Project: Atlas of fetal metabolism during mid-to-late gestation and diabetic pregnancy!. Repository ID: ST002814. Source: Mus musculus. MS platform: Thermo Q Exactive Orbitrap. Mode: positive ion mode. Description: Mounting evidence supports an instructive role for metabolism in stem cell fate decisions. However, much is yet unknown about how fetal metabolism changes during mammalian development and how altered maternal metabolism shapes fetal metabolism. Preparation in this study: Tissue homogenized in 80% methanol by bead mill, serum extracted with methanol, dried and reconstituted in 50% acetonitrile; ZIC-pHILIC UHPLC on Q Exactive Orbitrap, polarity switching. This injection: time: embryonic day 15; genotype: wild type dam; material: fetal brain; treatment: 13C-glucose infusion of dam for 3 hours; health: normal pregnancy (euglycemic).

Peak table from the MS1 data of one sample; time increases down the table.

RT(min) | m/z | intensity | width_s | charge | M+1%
4.18 | 166.1069 | 1.6e5 | 22 | 1 | 21
4.18 | 212.0600 | 1.3e5 | 25 | - | -
4.18 | 166.1121 | 1.1e5 | 25 | - | -
4.18 | 184.1176 | 8.9e4 | 28 | - | -
4.18 | 245.0764 | 4.2e4 | 25 | - | -
4.18 | 269.0737 | 3.9e4 | 35 | - | -
4.18 | 329.0834 | 2.3e4 | 25 | - | -
4.18 | 255.1339 | 2.2e4 | 13 | - | -
4.18 | 158.0961 | 2.1e4 | 73 | - | -
4.18 | 374.1048 | 1.7e4 | 16 | - | -
4.18 | 254.1229 | 1.6e4 | 28 | - | -
4.18 | 288.1184 | 1.6e4 | 13 | - | -
4.18 | 121.0779 | 1.2e4 | 16 | - | -
4.23 | 166.1437 | 2.2e5 | 26 | - | -
4.23 | 119.0704 | 6.6e4 | 22 | - | -
4.23 | 258.0805 | 5.0e4 | 19 | - | -
4.23 | 252.1243 | 4.9e4 | 19 | - | -
4.23 | 227.1385 | 4.7e4 | 51 | - | -
4.23 | 159.0624 | 3.0e4 | 31 | - | -
4.23 | 247.0917 | 2.7e4 | 25 | - | -
4.23 | 115.0585 | 2.6e4 | 47 | - | -
4.23 | 438.1639 | 2.5e4 | 32 | - | -
4.23 | 324.1282 | 2.5e4 | 51 | - | -
4.23 | 201.1231 | 1.6e4 | 47 | - | -
4.23 | 143.1178 | 1.5e4 | 22 | - | -
4.28 | 215.0940 | 5.2e4 | 146 | - | -
4.28 | 176.0915 | 3.9e4 | 139 | - | -
4.28 | 250.1042 | 3.8e4 | 25 | - | -
4.28 | 254.1398 | 3.1e4 | 16 | - | -
4.28 | 171.1375 | 2.6e4 | 89 | - | -
4.28 | 101.0600 | 2.1e4 | 19 | - | -
4.28 | 164.0740 | 1.5e4 | 19 | - | -
4.33 | 137.0271 | 7.7e4 | 35 | - | -
4.33 | 158.0810 | 7.4e4 | 152 | - | -
4.33 | 137.0891 | 5.3e4 | 25 | - | -
4.33 | 129.1023 | 4.9e4 | 22 | - | -
4.33 | 137.0510 | 4.5e4 | 13 | - | -
4.33 | 350.1437 | 3.5e4 | 35 | - | -
4.33 | 154.0722 | 3.4e4 | 22 | - | -
4.33 | 394.1881 | 1.9e4 | 70 | - | -
4.33 | 182.1032 | 1.8e4 | 19 | - | -
4.33 | 415.1294 | 1.6e4 | 38 | - | -
4.39 | 132.0953 | 2.0e5 | 48 | - | -
4.39 | 212.1119 | 1.4e5 | 19 | - | -
4.39 | 148.0965 | 1.2e5 | 32 | - | -
4.39 | 212.0628 | 1.2e5 | 22 | - | -
4.39 | 138.0428 | 1.1e5 | 22 | - | -
4.39 | 212.1031 | 8.6e4 | 44 | - | -
4.39 | 268.1747 | 5.7e4 | 19 | - | -
4.39 | 298.1851 | 3.6e4 | 23 | - | -
4.39 | 200.1277 | 3.6e4 | 48 | - | -
4.39 | 297.1799 | 3.2e4 | 13 | - | -
4.39 | 364.1355 | 3.0e4 | 16 | - | -
4.39 | 293.1699 | 2.8e4 | 22 | - | -
4.39 | 212.1389 | 2.8e4 | 35 | - | -
4.39 | 164.0373 | 2.3e4 | 19 | - | -
4.39 | 438.1959 | 1.9e4 | 16 | - | -
4.39 | 322.1057 | 1.8e4 | 32 | - | -
4.39 | 480.1611 | 1.8e4 | 22 | - | -
4.39 | 194.0479 | 1.6e4 | 19 | - | -
4.39 | 104.0596 | 1.6e4 | 89 | - | -
4.39 | 171.0533 | 1.4e4 | 45 | - | -
4.44 | 205.1201 | 1.2e5 | 13 | - | -
4.44 | 132.1119 | 1.2e5 | 16 | - | -
4.44 | 85.0279 | 1.1e5 | 13 | - | -
4.44 | 200.1758 | 9.5e4 | 22 | - | -
4.44 | 132.0897 | 8.8e4 | 22 | - | -
4.44 | 137.0876 | 7.6e4 | 26 | - | -
4.44 | 231.1075 | 7.0e4 | 31 | - | -
4.44 | 326.1803 | 6.9e4 | 35 | - | -
4.44 | 137.0289 | 6.8e4 | 25 | - | -
4.44 | 137.0039 | 6.2e4 | 29 | - | -
4.44 | 601.3324 | 5.1e4 | 47 | - | -
4.44 | 269.1366 | 4.4e4 | 35 | - | -
4.44 | 232.1287 | 2.9e4 | 16 | - | -
4.44 | 268.1890 | 2.8e4 | 19 | - | -
4.44 | 86.1058 | 2.6e4 | 35 | - | -
4.44 | 178.0353 | 2.5e4 | 67 | - | -
4.44 | 330.0589 | 2.3e4 | 29 | - | -
4.44 | 268.0237 | 2.2e4 | 16 | - | -
4.44 | 233.0418 | 2.1e4 | 22 | - | -
4.44 | 268.0933 | 1.9e4 | 19 | - | -
4.44 | 186.1235 | 1.4e4 | 38 | - | -
4.49 | 134.1060 | 2.2e5 | 38 | - | -
4.49 | 345.1297 | 1.4e5 | 22 | - | -
4.49 | 307.1504 | 5.0e4 | 41 | - | -
4.49 | 221.0915 | 4.1e4 | 28 | - | -
4.49 | 144.1476 | 4.1e4 | 29 | - | -
4.49 | 83.0609 | 2.2e4 | 136 | - | -
4.49 | 430.1533 | 2.1e4 | 16 | - | -
4.55 | 231.0736 | 2.0e5 | 31 | 1 | 12
4.55 | 192.0651 | 1.6e5 | 28 | - | -
4.55 | 175.0014 | 1.4e5 | 32 | - | -
4.55 | 204.0417 | 1.3e5 | 22 | - | -
4.55 | 206.1022 | 1.2e5 | 41 | - | -
4.55 | 205.2054 | 7.8e4 | 44 | - | -
4.55 | 295.0655 | 7.5e4 | 25 | - | -
4.55 | 136.0755 | 4.9e4 | 31 | - | -
4.55 | 373.1630 | 4.7e4 | 25 | - | -
4.55 | 197.0780 | 4.4e4 | 19 | - | -
4.55 | 176.0656 | 4.3e4 | 31 | - | -
4.55 | 162.0213 | 3.4e4 | 19 | - | -
4.55 | 300.1206 | 3.3e4 | 19 | - | -
4.55 | 416.2054 | 2.9e4 | 16 | - | -
4.55 | 325.1785 | 2.6e4 | 28 | - | -
4.55 | 115.1231 | 1.9e4 | 117 | - | -
4.60 | 132.1059 | 2.3e5 | 48 | - | -
4.60 | 76.0762 | 1.5e5 | 22 | - | -
4.60 | 206.1394 | 1.5e5 | 35 | - | -
4.60 | 204.1069 | 1.3e5 | 25 | - | -
4.60 | 204.0998 | 1.0e5 | 25 | - | -
4.60 | 205.0466 | 9.9e4 | 22 | - | -
4.60 | 102.0665 | 9.3e4 | 28 | - | -
4.60 | 198.0870 | 8.3e4 | 31 | - | -
4.60 | 168.0765 | 7.9e4 | 31 | - | -
4.60 | 420.1788 | 7.7e4 | 25 | - | -
4.60 | 173.1282 | 6.7e4 | 35 | - | -
4.60 | 100.1116 | 5.6e4 | 28 | - | -
4.60 | 121.0368 | 5.5e4 | 25 | - | -
4.60 | 121.0862 | 4.4e4 | 19 | - | -
4.60 | 161.0918 | 3.7e4 | 22 | - | -
4.60 | 444.2693 | 3.5e4 | 31 | - | -
4.60 | 152.0704 | 3.4e4 | 19 | - | -
4.60 | 258.0941 | 3.4e4 | 32 | - | -
4.60 | 241.1119 | 3.4e4 | 35 | - | -
4.60 | 147.0559 | 3.0e4 | 19 | - | -
4.60 | 274.1755 | 2.3e4 | 124 | - | -
4.60 | 174.0546 | 2.1e4 | 16 | - | -
4.65 | 85.0282 | 2.3e5 | 25 | - | -
4.65 | 132.1226 | 1.2e5 | 35 | - | -
4.65 | 165.0860 | 1.1e5 | 28 | - | -
4.65 | 184.0577 | 9.9e4 | 16 | - | -
4.65 | 132.0795 | 8.8e4 | 22 | - | -
4.65 | 514.3110 | 7.2e4 | 35 | - | -
4.65 | 132.0936 | 7.1e4 | 47 | - | -
4.65 | 118.0981 | 7.0e4 | 22 | - | -
4.65 | 122.0691 | 6.2e4 | 25 | - | -
4.65 | 206.1697 | 5.5e4 | 19 | - | -
4.65 | 322.1599 | 4.8e4 | 25 | - | -
4.65 | 267.1332 | 4.4e4 | 35 | - | -
4.65 | 106.0864 | 3.8e4 | 35 | - | -
4.65 | 223.1107 | 3.8e4 | 22 | - | -
4.65 | 387.0858 | 3.5e4 | 15 | - | -
4.65 | 321.0414 | 3.2e4 | 31 | - | -
4.65 | 413.3724 | 2.8e4 | 25 | - | -
4.65 | 342.3107 | 2.8e4 | 22 | - | -
4.70 | 350.1913 | 2.3e5 | 25 | 1 | 31
4.70 | 145.0493 | 1.2e5 | 35 | - | -
4.70 | 204.1416 | 1.2e5 | 38 | - | -
4.70 | 204.1035 | 1.1e5 | 28 | - | -
4.70 | 244.0891 | 8.0e4 | 31 | - | -
4.70 | 353.2011 | 7.6e4 | 25 | - | -
4.70 | 102.0909 | 6.3e4 | 22 | - | -
4.70 | 210.0787 | 4.4e4 | 48 | - | -
4.70 | 307.0928 | 4.3e4 | 19 | - | -
4.70 | 121.0585 | 3.8e4 | 15 | - | -
4.70 | 208.1904 | 3.3e4 | 196 | - | -
4.70 | 399.0181 | 3.2e4 | 25 | - | -
4.70 | 162.1306 | 2.5e4 | 22 | - | -
4.76 | 186.1123 | 1.1e5 | 31 | - | -
4.76 | 206.0485 | 1.1e5 | 35 | - | -
4.76 | 204.1385 | 1.0e5 | 28 | - | -
4.76 | 263.1961 | 6.4e4 | 22 | - | -
4.76 | 413.1404 | 5.8e4 | 28 | - | -
4.76 | 257.0528 | 5.4e4 | 31 | - | -
4.76 | 233.1130 | 4.1e4 | 35 | - | -
4.76 | 193.1545 | 3.2e4 | 19 | - | -
4.76 | 302.2065 | 2.9e4 | 31 | - | -
4.76 | 162.0987 | 2.4e4 | 22 | - | -
4.81 | 132.0600 | 1.8e5 | 41 | - | -
4.81 | 150.0767 | 1.5e5 | 28 | - | -
4.81 | 204.0836 | 1.5e5 | 35 | - | -
4.81 | 132.0813 | 1.4e5 | 54 | - | -
4.81 | 132.1086 | 1.2e5 | 38 | - | -
4.81 | 202.1185 | 9.4e4 | 35 | - | -
4.81 | 190.0822 | 5.8e4 | 25 | - | -
4.81 | 206.0881 | 4.1e4 | 25 | - | -
4.86 | 118.0921 | 2.0e5 | 28 | - | -
4.86 | 150.0508 | 1.7e5 | 19 | - | -
4.86 | 320.1809 | 1.5e5 | 22 | - | -
4.86 | 400.1816 | 7.8e4 | 22 | - | -
4.86 | 209.0682 | 6.6e4 | 54 | - | -
4.86 | 368.1475 | 6.4e4 | 19 | - | -
4.86 | 101.0713 | 3.8e4 | 171 | - | -
4.86 | 268.1035 | 3.1e4 | 25 | - | -
4.86 | 366.1865 | 2.8e4 | 13 | - | -
4.86 | 207.1264 | 2.8e4 | 22 | - | -
4.92 | 291.0693 | 2.0e5 | 25 | 1 | 12
4.92 | 130.0498 | 1.7e5 | 50 | 1 | 16
4.92 | 150.0632 | 1.4e5 | 28 | - | -
4.92 | 193.0945 | 1.3e5 | 82 | - | -
4.92 | 235.1647 | 1.3e5 | 22 | - | -
4.92 | 211.0685 | 1.1e5 | 28 | - | -
4.92 | 418.1379 | 8.7e4 | 22 | - | -
4.92 | 338.1371 | 7.9e4 | 19 | - | -
4.92 | 172.0400 | 7.8e4 | 16 | - | -
4.92 | 252.1620 | 7.3e4 | 25 | - | -
4.92 | 392.1475 | 6.5e4 | 25 | - | -
4.92 | 112.0871 | 6.5e4 | 192 | - | -
4.92 | 321.2012 | 6.3e4 | 22 | - | -
